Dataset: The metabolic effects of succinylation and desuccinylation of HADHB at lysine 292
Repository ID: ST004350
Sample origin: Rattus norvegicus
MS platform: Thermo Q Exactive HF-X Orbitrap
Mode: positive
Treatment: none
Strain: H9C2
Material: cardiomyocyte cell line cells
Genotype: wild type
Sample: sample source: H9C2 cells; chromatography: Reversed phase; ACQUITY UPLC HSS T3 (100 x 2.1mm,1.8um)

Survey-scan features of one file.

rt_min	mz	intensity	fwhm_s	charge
2.67	261.6404	2.3e6	5	2
2.67	712.3640	2.2e6	9	-
2.67	379.2169	1.6e6	6	3
2.67	318.2023	1.6e6	8	-
2.67	460.9867	1.1e6	5	-
2.67	130.1226	1.0e6	5	-
2.67	702.3414	9.1e5	4	-
2.67	343.2191	8.4e5	5	-
2.69	712.5014	2.8e6	8	-
2.69	712.2163	2.7e6	12	-
2.69	333.6688	1.6e6	5	-
2.69	623.0661	1.2e6	7	-
2.69	376.3948	8.4e5	5	-
2.70	623.4402	3.6e6	11	-
2.70	469.9932	3.3e6	5	2
2.70	221.1224	2.8e6	5	-
2.70	469.7425	2.6e6	5	2
2.70	795.3095	2.1e6	7	-
2.70	623.1916	2.0e6	14	-
2.70	712.6531	1.5e6	8	-
2.70	414.1288	1.4e6	6	-
2.70	464.1694	1.3e6	7	-
2.70	148.1060	1.0e6	5	-
2.70	225.1099	9.7e5	28	-
2.70	245.0997	8.2e5	10	-
2.71	712.5113	2.7e6	6	-
2.71	245.1863	2.5e6	5	-
2.71	375.9946	1.6e6	5	-
2.73	338.1951	1.4e6	6	-
2.73	139.0756	1.2e6	84	-
2.74	623.3164	3.9e6	8	-
2.74	325.6693	3.8e6	5	2
2.74	623.5667	2.5e6	9	-
2.74	623.6906	2.0e6	9	-
2.74	623.8189	1.3e6	4	-
2.74	574.2902	1.2e6	5	-
2.74	414.6316	8.1e5	3	-
2.75	667.5989	5.5e6	4	-
2.75	341.6068	4.4e6	5	-
2.75	712.0737	1.6e6	9	-
2.75	619.8211	1.4e6	10	-
2.75	227.1443	1.2e6	5	-
2.75	263.1399	1.1e6	16	-
2.75	169.0857	1.0e6	26	-
2.75	279.1864	9.3e5	9	-
2.75	151.0753	7.8e5	16	-
2.76	341.4053	4.4e6	6	-
2.76	341.8069	2.2e6	8	-
2.76	426.7555	2.0e6	5	-
2.76	478.9126	1.5e6	4	-
2.76	407.7359	1.2e6	4	-
2.78	275.1418	3.4e6	6	-
2.78	426.5051	2.5e6	7	2
2.78	641.5732	1.7e6	7	-
2.78	156.1018	1.4e6	11	-
2.79	619.3196	5.2e6	9	-
2.79	615.8155	2.7e6	10	-
2.79	254.1149	2.7e6	5	-
2.79	78.8800	2.1e6	9	-
2.79	695.2125	1.8e6	14	-
2.79	614.0635	1.6e6	6	-
2.79	641.8262	1.6e6	4	-
2.79	701.6424	1.3e6	6	-
2.79	613.9411	9.7e5	10	-
2.79	158.0966	7.9e5	7	-
2.79	135.1171	7.7e5	11	-
2.80	552.7311	8.6e6	7	-
2.80	365.1561	8.5e6	6	1
2.80	552.1750	6.2e6	9	-
2.80	828.7605	4.6e6	7	-
2.80	431.7100	4.1e6	4	2
2.80	619.5653	3.1e6	8	-
2.80	614.1854	2.0e6	6	-
2.80	78.8959	2.0e6	9	-
2.80	703.5016	1.9e6	7	-
2.80	612.4413	1.8e6	8	-
2.80	78.8641	1.7e6	10	-
2.80	78.9117	1.7e6	9	-
2.80	431.2439	1.7e6	5	2
2.80	112.0762	1.6e6	10	-
2.80	612.5687	1.5e6	4	-
2.80	618.8113	1.5e6	6	-
2.80	155.3257	1.3e6	10	-
2.80	155.3570	1.1e6	10	-
2.80	78.8829	1.1e6	8	-
2.80	155.3883	9.8e5	7	-
2.80	78.9278	9.3e5	7	-
2.80	155.2948	8.8e5	7	-
2.80	153.9931	8.1e5	5	-
2.80	155.3952	7.9e5	5	-
2.80	102.1197	7.7e5	4	-
2.81	552.8415	5.0e6	6	-
2.81	320.7232	3.0e6	4	-
2.81	612.1891	2.9e6	10	-
2.81	615.6909	2.7e6	7	-
2.81	218.9847	1.4e6	92	-
2.81	689.3564	1.3e6	9	-
2.81	274.1111	1.2e6	14	-
2.81	512.9628	1.1e6	4	-
2.81	78.8989	1.1e6	12	-
